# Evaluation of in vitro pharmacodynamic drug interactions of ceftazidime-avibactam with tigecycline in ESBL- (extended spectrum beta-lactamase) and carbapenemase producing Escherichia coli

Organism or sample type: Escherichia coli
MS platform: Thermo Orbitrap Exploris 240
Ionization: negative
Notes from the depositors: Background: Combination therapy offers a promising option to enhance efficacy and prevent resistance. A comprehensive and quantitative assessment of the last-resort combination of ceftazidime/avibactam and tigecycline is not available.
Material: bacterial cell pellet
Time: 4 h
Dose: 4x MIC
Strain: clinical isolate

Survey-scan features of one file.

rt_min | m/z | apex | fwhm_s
1.66 | 109.041 | 4.0e5 | 2
1.66 | 132.057 | 2.5e5 | 4
1.66 | 107.036 | 2.2e5 | 4
1.66 | 92.026 | 1.7e5 | 4
1.66 | 285.113 | 1.7e5 | 3
1.66 | 157.052 | 1.5e5 | 2
1.66 | 93.035 | 1.5e5 | 5
1.66 | 148.052 | 1.2e5 | 4
1.66 | 82.030 | 1.2e5 | 4
1.66 | 147.068 | 1.0e5 | 3
1.66 | 110.036 | 9.0e4 | 3
1.66 | 150.068 | 8.7e4 | 3
1.66 | 122.036 | 8.0e4 | 3
1.66 | 136.052 | 7.7e4 | 3
1.67 | 166.059 | 6.8e5 | 7
1.67 | 196.071 | 1.1e5 | 4
1.68 | 186.114 | 2.7e5 | 6
1.69 | 91.055 | 1.6e5 | 5
1.70 | 163.040 | 7.7e5 | 5
1.70 | 134.895 | 3.3e5 | 54
1.70 | 133.992 | 2.3e5 | 4
1.70 | 193.023 | 1.5e5 | 3
1.70 | 219.078 | 9.2e4 | 6
1.70 | 86.000 | 8.8e4 | 80
1.71 | 134.866 | 5.0e5 | 42
1.71 | 112.017 | 3.9e5 | 4
1.71 | 245.029 | 3.4e5 | 3
1.71 | 208.919 | 2.7e5 | 4
1.71 | 261.003 | 1.5e5 | 3
1.71 | 210.916 | 1.2e5 | 4
1.71 | 136.892 | 1.2e5 | 25
1.72 | 132.868 | 1.8e6 | 10
1.72 | 134.865 | 9.1e5 | 62
1.72 | 60.019 | 1.1e5 | 6
1.72 | 389.292 | 7.6e4 | 29
1.73 | 136.863 | 4.3e5 | 8
1.76 | 145.087 | 3.2e5 | 9
1.76 | 173.829 | 9.8e4 | 44
1.77 | 167.837 | 7.0e5 | 11
1.77 | 180.034 | 2.5e5 | 4
1.77 | 285.146 | 2.0e5 | 6
1.77 | 199.171 | 1.2e5 | 69
1.77 | 138.860 | 9.5e4 | 51
1.78 | 157.872 | 8.1e4 | 4
1.80 | 155.874 | 4.1e5 | 4
1.80 | 157.873 | 1.4e5 | 2
1.82 | 141.017 | 1.2e6 | 4
1.83 | 233.105 | 3.8e5 | 6
1.83 | 284.268 | 9.0e4 | 175
1.83 | 156.912 | 8.2e4 | 31
1.85 | 167.837 | 6.1e5 | 4
1.85 | 136.863 | 4.7e5 | 6
1.85 | 271.167 | 2.4e5 | 9
1.85 | 166.051 | 1.2e5 | 8
1.85 | 334.162 | 9.8e4 | 7
1.86 | 253.218 | 1.3e6 | 271
1.87 | 171.012 | 1.0e6 | 4
1.87 | 290.063 | 9.3e4 | 5
1.87 | 100.934 | 8.2e4 | 7
1.88 | 263.044 | 2.3e5 | 5
1.88 | 267.092 | 2.0e5 | 6
1.88 | 227.068 | 1.3e5 | 4
1.88 | 235.121 | 1.1e5 | 16
1.89 | 132.868 | 1.7e6 | 17
1.89 | 203.035 | 7.7e5 | 4
1.89 | 277.156 | 1.6e5 | 6
1.89 | 214.145 | 1.3e5 | 7
1.89 | 202.027 | 9.9e4 | 5
1.90 | 254.221 | 2.2e5 | 134
1.93 | 61.018 | 2.1e6 | 5
1.93 | 106.041 | 1.2e6 | 2
1.94 | 167.837 | 6.9e5 | 5
1.95 | 342.240 | 1.1e6 | 7
1.95 | 405.236 | 5.2e5 | 7
1.95 | 208.935 | 1.8e5 | 56
1.96 | 378.217 | 6.5e5 | 7
1.97 | 157.124 | 4.1e5 | 15
1.97 | 329.153 | 1.4e5 | 59
1.98 | 61.018 | 2.1e6 | 3
1.99 | 182.922 | 8.0e4 | 16
2.00 | 167.837 | 6.8e5 | 2
2.00 | 185.119 | 2.7e5 | 8
2.00 | 147.012 | 1.4e5 | 5
2.05 | 227.093 | 1.4e5 | 7
2.06 | 338.161 | 8.0e4 | 7
2.07 | 106.041 | 1.0e6 | 2
2.07 | 167.837 | 7.2e5 | 6
2.07 | 293.055 | 2.8e5 | 6
2.07 | 171.832 | 2.7e5 | 54
2.07 | 277.156 | 1.5e5 | 7
2.08 | 169.834 | 6.3e5 | 60
2.08 | 320.074 | 3.3e5 | 5
2.08 | 257.078 | 1.7e5 | 5
2.09 | 182.922 | 9.2e4 | 37
2.10 | 136.863 | 3.6e5 | 11
2.11 | 124.992 | 4.6e5 | 2
2.11 | 203.940 | 1.4e5 | 3
2.11 | 194.974 | 1.3e5 | 4
2.11 | 171.068 | 1.1e5 | 3
2.13 | 143.072 | 6.8e5 | 9
2.14 | 61.018 | 2.1e6 | 4
2.14 | 194.856 | 7.6e4 | 56
2.15 | 417.200 | 4.2e5 | 7
2.15 | 480.203 | 2.1e5 | 4
2.16 | 61.018 | 2.2e6 | 3
2.16 | 124.992 | 1.9e6 | 2
2.16 | 132.868 | 1.3e6 | 25
2.16 | 390.181 | 3.2e5 | 8
2.16 | 180.924 | 2.2e5 | 52
2.16 | 466.187 | 1.9e5 | 5
2.16 | 172.958 | 1.2e5 | 70
2.16 | 209.969 | 1.1e5 | 4
2.17 | 354.204 | 3.6e5 | 7
2.18 | 497.168 | 8.8e4 | 14
2.20 | 131.072 | 4.4e5 | 19
2.20 | 157.124 | 3.4e5 | 10
2.20 | 165.023 | 8.2e4 | 6
2.21 | 248.080 | 1.8e5 | 15
2.23 | 141.017 | 1.3e6 | 15
2.23 | 126.953 | 6.1e5 | 4
2.23 | 263.140 | 1.6e5 | 7
2.26 | 136.863 | 3.2e5 | 4
2.26 | 189.113 | 2.0e5 | 7
2.29 | 231.946 | 1.6e5 | 7
2.29 | 232.925 | 8.6e4 | 59
2.30 | 106.041 | 8.7e5 | 3
2.31 | 60.018 | 1.1e5 | 4
2.31 | 233.944 | 8.9e4 | 8
2.32 | 131.072 | 7.6e5 | 12
2.32 | 167.837 | 5.6e5 | 6
2.32 | 197.043 | 1.6e5 | 9
2.33 | 134.047 | 8.7e5 | 9
2.34 | 109.041 | 2.6e5 | 2
2.34 | 107.036 | 1.4e5 | 2
2.34 | 233.105 | 1.3e5 | 9
2.34 | 132.057 | 1.1e5 | 2
2.34 | 124.052 | 1.1e5 | 2
2.34 | 145.052 | 1.1e5 | 2
2.34 | 107.045 | 1.0e5 | 4
2.34 | 118.041 | 9.7e4 | 3
2.34 | 130.041 | 9.7e4 | 2
2.34 | 203.940 | 8.0e4 | 4
2.34 | 120.057 | 7.8e4 | 2
2.35 | 243.172 | 8.8e5 | 11
2.36 | 61.018 | 2.2e6 | 12
2.37 | 121.030 | 5.0e5 | 10
2.38 | 334.178 | 1.0e5 | 7
2.39 | 136.863 | 3.0e5 | 12
2.39 | 435.156 | 1.5e5 | 8
2.40 | 372.161 | 1.8e5 | 8
2.40 | 408.137 | 1.1e5 | 8
2.42 | 106.041 | 1.6e6 | 2
2.42 | 326.111 | 4.8e5 | 8
2.42 | 329.086 | 3.0e5 | 8
2.42 | 132.057 | 8.9e4 | 2
2.42 | 92.026 | 8.4e4 | 2
2.42 | 145.051 | 7.6e4 | 2
2.43 | 302.066 | 6.5e5 | 8
2.43 | 266.090 | 1.6e5 | 8
2.44 | 84.951 | 2.1e5 | 5
2.45 | 82.954 | 7.0e5 | 5
2.45 | 309.171 | 2.0e5 | 11
2.45 | 424.150 | 1.2e5 | 4
2.45 | 159.103 | 8.9e4 | 15
2.45 | 167.932 | 7.6e4 | 5
2.46 | 157.124 | 2.9e5 | 132
2.47 | 192.053 | 1.6e5 | 8
2.48 | 203.940 | 8.0e4 | 4
2.49 | 141.017 | 1.2e6 | 16
2.50 | 61.018 | 2.0e6 | 4
2.51 | 73.030 | 9.8e5 | 3
2.51 | 136.863 | 2.5e5 | 3
2.52 | 61.018 | 2.1e6 | 11
2.52 | 133.992 | 9.4e5 | 4
2.52 | 135.031 | 8.4e5 | 13
2.52 | 146.966 | 6.7e5 | 32
2.52 | 121.030 | 5.7e5 | 9
2.52 | 437.168 | 1.1e5 | 7
2.54 | 374.173 | 1.5e5 | 8
2.54 | 410.150 | 1.0e5 | 8
2.55 | 61.018 | 2.1e6 | 3
2.56 | 170.833 | 8.4e4 | 51
2.57 | 155.002 | 4.5e5 | 48
2.58 | 167.837 | 4.9e5 | 7
2.59 | 194.906 | 1.6e5 | 52
2.62 | 106.041 | 1.6e6 | 3
2.62 | 107.036 | 1.1e5 | 3
2.63 | 141.017 | 1.2e6 | 14
2.63 | 94.995 | 1.8e5 | 8
2.65 | 263.140 | 1.2e5 | 9
2.66 | 106.041 | 2.0e6 | 2
2.66 | 173.082 | 1.4e5 | 36
2.66 | 107.036 | 1.0e5 | 2
2.66 | 485.000 | 8.2e4 | 8
2.67 | 135.031 | 1.9e6 | 6
2.67 | 121.030 | 1.4e6 | 4
2.67 | 241.997 | 1.4e5 | 8
2.67 | 171.832 | 1.0e5 | 3
2.68 | 73.030 | 1.1e6 | 9
2.68 | 185.082 | 3.8e5 | 14
2.68 | 202.109 | 2.8e5 | 7
2.68 | 167.837 | 2.7e5 | 3
2.69 | 61.018 | 2.2e6 | 2
2.69 | 65.015 | 5.5e5 | 13
2.70 | 83.025 | 5.8e5 | 7
2.70 | 109.041 | 3.3e5 | 3
2.70 | 145.052 | 2.0e5 | 6
2.70 | 132.057 | 1.8e5 | 6
2.70 | 107.036 | 1.7e5 | 4
2.70 | 124.052 | 1.4e5 | 4
2.70 | 107.045 | 1.4e5 | 4
2.70 | 92.026 | 1.2e5 | 3
2.70 | 120.057 | 1.2e5 | 3
2.70 | 130.041 | 1.1e5 | 3
2.70 | 171.068 | 9.7e4 | 3
2.70 | 118.041 | 8.2e4 | 6
2.72 | 61.018 | 2.2e6 | 4
2.72 | 136.035 | 3.7e5 | 3
2.72 | 115.004 | 3.2e5 | 5
2.72 | 136.863 | 2.8e5 | 13
2.72 | 261.128 | 7.5e4 | 23
2.74 | 73.030 | 1.1e6 | 4
2.74 | 203.033 | 7.6e4 | 3
2.75 | 134.895 | 3.3e5 | 23
2.76 | 340.188 | 1.6e6 | 11
2.76 | 403.184 | 9.7e5 | 11
2.76 | 115.004 | 4.9e5 | 3
2.77 | 61.018 | 2.2e6 | 5
2.77 | 73.030 | 1.1e6 | 32
2.77 | 376.165 | 7.0e5 | 12
2.78 | 379.102 | 2.8e5 | 7
2.78 | 299.115 | 8.3e4 | 9
2.80 | 309.026 | 2.9e5 | 8
2.80 | 232.930 | 1.3e5 | 8
2.80 | 192.990 | 1.2e5 | 11
2.80 | 234.928 | 8.1e4 | 7
2.81 | 171.008 | 1.7e5 | 11
2.81 | 136.028 | 1.5e5 | 9
2.81 | 234.957 | 8.4e4 | 9
2.82 | 136.035 | 5.5e5 | 5
2.82 | 293.052 | 5.4e5 | 9
2.82 | 220.009 | 3.4e5 | 11
2.82 | 217.035 | 1.5e5 | 12
2.83 | 141.017 | 1.1e6 | 5
2.83 | 115.004 | 6.7e5 | 10
2.83 | 136.863 | 2.5e5 | 9
2.83 | 71.014 | 2.4e5 | 8
2.84 | 106.041 | 4.7e5 | 3
2.85 | 61.018 | 2.2e6 | 4
2.87 | 350.186 | 9.4e4 | 9
2.88 | 314.209 | 3.9e5 | 9
2.88 | 377.205 | 1.6e5 | 9
2.89 | 132.868 | 9.3e5 | 14
2.90 | 101.025 | 6.8e5 | 9
2.90 | 110.976 | 2.0e5 | 7
2.91 | 61.018 | 2.1e6 | 3
2.91 | 136.863 | 2.3e5 | 8
2.93 | 190.037 | 1.8e5 | 16
2.93 | 145.051 | 1.4e5 | 18
2.94 | 125.025 | 2.1e5 | 10
2.94 | 158.939 | 8.3e4 | 152
2.95 | 167.837 | 3.9e5 | 4
2.95 | 129.020 | 3.3e5 | 17
2.95 | 171.068 | 9.9e4 | 3
2.96 | 251.079 | 2.1e5 | 9
2.96 | 179.038 | 1.1e5 | 19
2.97 | 157.051 | 3.6e5 | 20
2.98 | 170.833 | 1.1e5 | 12
2.99 | 167.837 | 4.0e5 | 8
2.99 | 65.015 | 3.1e5 | 31
2.99 | 171.832 | 1.2e5 | 11
3.00 | 169.834 | 3.2e5 | 13
3.00 | 172.098 | 2.3e5 | 10
3.01 | 149.028 | 2.7e5 | 18
3.01 | 172.958 | 1.0e5 | 11
3.02 | 141.017 | 1.3e6 | 13
3.02 | 106.041 | 7.6e5 | 4
3.04 | 171.832 | 1.1e5 | 6
3.05 | 229.156 | 1.7e6 | 15
3.07 | 146.966 | 1.6e6 | 15
3.07 | 132.868 | 7.4e5 | 4
3.07 | 355.188 | 8.4e4 | 50
3.08 | 61.018 | 2.1e6 | 2
3.08 | 180.924 | 1.8e5 | 43
3.11 | 136.863 | 1.9e5 | 24
3.12 | 132.868 | 7.1e5 | 3
3.12 | 197.852 | 8.3e4 | 11
3.12 | 421.141 | 8.0e4 | 8
3.13 | 129.056 | 2.6e5 | 21
3.13 | 196.853 | 1.3e5 | 13
3.14 | 194.856 | 2.0e5 | 13
3.15 | 106.041 | 1.1e6 | 3
3.15 | 162.940 | 1.5e5 | 6
3.15 | 231.944 | 8.8e4 | 7
3.16 | 244.897 | 1.9e6 | 7
3.16 | 221.875 | 4.6e5 | 7
3.16 | 245.895 | 3.6e5 | 8
3.16 | 223.873 | 2.8e5 | 7
3.16 | 161.914 | 2.7e5 | 8
3.16 | 198.905 | 2.4e5 | 7
3.16 | 248.894 | 1.9e5 | 5
3.16 | 250.892 | 9.8e4 | 5
3.17 | 243.899 | 9.6e5 | 8
3.17 | 159.887 | 1.3e5 | 8
3.17 | 433.847 | 1.0e5 | 8
3.17 | 417.873 | 9.6e4 | 8
3.17 | 225.927 | 9.0e4 | 7
3.18 | 63.993 | 8.6e4 | 9
3.19 | 61.018 | 2.2e6 | 11
3.20 | 162.940 | 1.5e5 | 3
3.20 | 393.200 | 9.1e4 | 12
3.21 | 304.115 | 3.3e5 | 14
3.22 | 356.172 | 3.9e5 | 46
3.22 | 217.878 | 1.5e5 | 11
3.23 | 132.868 | 7.5e5 | 11
3.23 | 155.002 | 4.3e5 | 4
3.23 | 296.100 | 7.5e4 | 10
3.24 | 99.009 | 1.4e6 | 7
3.24 | 153.020 | 1.1e5 | 20
3.26 | 61.018 | 2.1e6 | 3
3.26 | 131.035 | 5.4e5 | 6
3.26 | 167.837 | 3.1e5 | 3
3.27 | 340.225 | 1.1e5 | 11
3.29 | 109.041 | 1.9e5 | 3
3.29 | 179.038 | 1.2e5 | 18
3.29 | 107.036 | 1.1e5 | 3
3.29 | 132.057 | 9.4e4 | 3
3.29 | 145.052 | 9.0e4 | 4
3.29 | 124.052 | 8.7e4 | 3
3.29 | 107.045 | 8.3e4 | 4
3.30 | 167.837 | 4.2e5 | 3
3.30 | 129.056 | 3.9e5 | 9
3.30 | 171.832 | 1.5e5 | 21
3.31 | 61.018 | 2.1e6 | 8
3.31 | 131.035 | 7.5e5 | 3
3.32 | 99.009 | 2.0e6 | 6
3.34 | 169.834 | 3.8e5 | 23
3.35 | 213.038 | 1.7e5 | 11
3.35 | 337.096 | 7.6e4 | 11
3.36 | 132.868 | 6.4e5 | 3
3.36 | 167.837 | 4.6e5 | 4
3.37 | 131.035 | 9.0e5 | 7
3.37 | 171.068 | 1.0e5 | 2
3.38 | 156.991 | 3.4e5 | 102
3.38 | 85.030 | 1.9e5 | 147
3.39 | 141.017 | 1.2e6 | 21
3.40 | 293.151 | 1.2e5 | 16
3.41 | 73.030 | 1.0e6 | 8
3.42 | 132.868 | 6.5e5 | 7
3.43 | 167.837 | 4.0e5 | 6
3.44 | 61.018 | 2.2e6 | 8
3.44 | 156.991 | 3.1e5 | 13
3.44 | 275.104 | 2.2e5 | 11
3.44 | 136.863 | 1.5e5 | 4
3.45 | 330.204 | 1.6e5 | 29
3.45 | 190.055 | 1.1e5 | 12
3.46 | 106.041 | 1.2e6 | 3
3.46 | 65.015 | 4.5e5 | 34
3.46 | 107.036 | 9.2e4 | 3
3.48 | 208.935 | 1.2e5 | 23
3.51 | 146.966 | 7.8e5 | 11
3.52 | 141.017 | 1.3e6 | 24
3.52 | 155.002 | 4.8e5 | 68
3.53 | 73.030 | 1.1e6 | 9
3.53 | 167.837 | 3.8e5 | 6
3.53 | 179.038 | 1.3e5 | 57
3.53 | 232.925 | 8.9e4 | 25
3.54 | 116.929 | 2.0e5 | 59
3.55 | 61.018 | 2.1e6 | 6
3.55 | 172.958 | 1.2e5 | 31
3.56 | 132.868 | 6.6e5 | 4
3.57 | 136.863 | 1.6e5 | 30
3.57 | 325.166 | 8.4e4 | 13
3.59 | 171.832 | 7.6e4 | 5
3.61 | 61.018 | 2.1e6 | 2
3.61 | 106.041 | 4.8e5 | 3
3.61 | 171.068 | 8.7e4 | 3
3.65 | 241.120 | 1.3e6 | 7
3.66 | 73.030 | 1.1e6 | 6
3.67 | 61.018 | 2.1e6 | 7
3.68 | 132.868 | 6.3e5 | 5
3.72 | 169.062 | 1.1e5 | 16
3.72 | 151.023 | 8.9e4 | 11
3.72 | 248.925 | 7.4e4 | 18
3.76 | 132.868 | 5.3e5 | 4
3.76 | 106.041 | 4.5e5 | 4
3.76 | 151.029 | 2.3e5 | 3
3.76 | 151.031 | 7.5e4 | 5
3.77 | 61.018 | 2.1e6 | 2
3.77 | 304.115 | 3.5e5 | 13
3.78 | 250.952 | 1.7e5 | 19
3.78 | 171.068 | 8.1e4 | 3
3.79 | 73.030 | 1.2e6 | 8
3.80 | 214.022 | 4.4e5 | 21
3.82 | 170.092 | 4.5e5 | 11
3.82 | 236.004 | 2.3e5 | 20
3.82 | 108.021 | 1.8e5 | 18
3.83 | 141.017 | 1.3e6 | 7
3.83 | 152.023 | 1.6e5 | 18
3.83 | 341.016 | 1.5e5 | 14
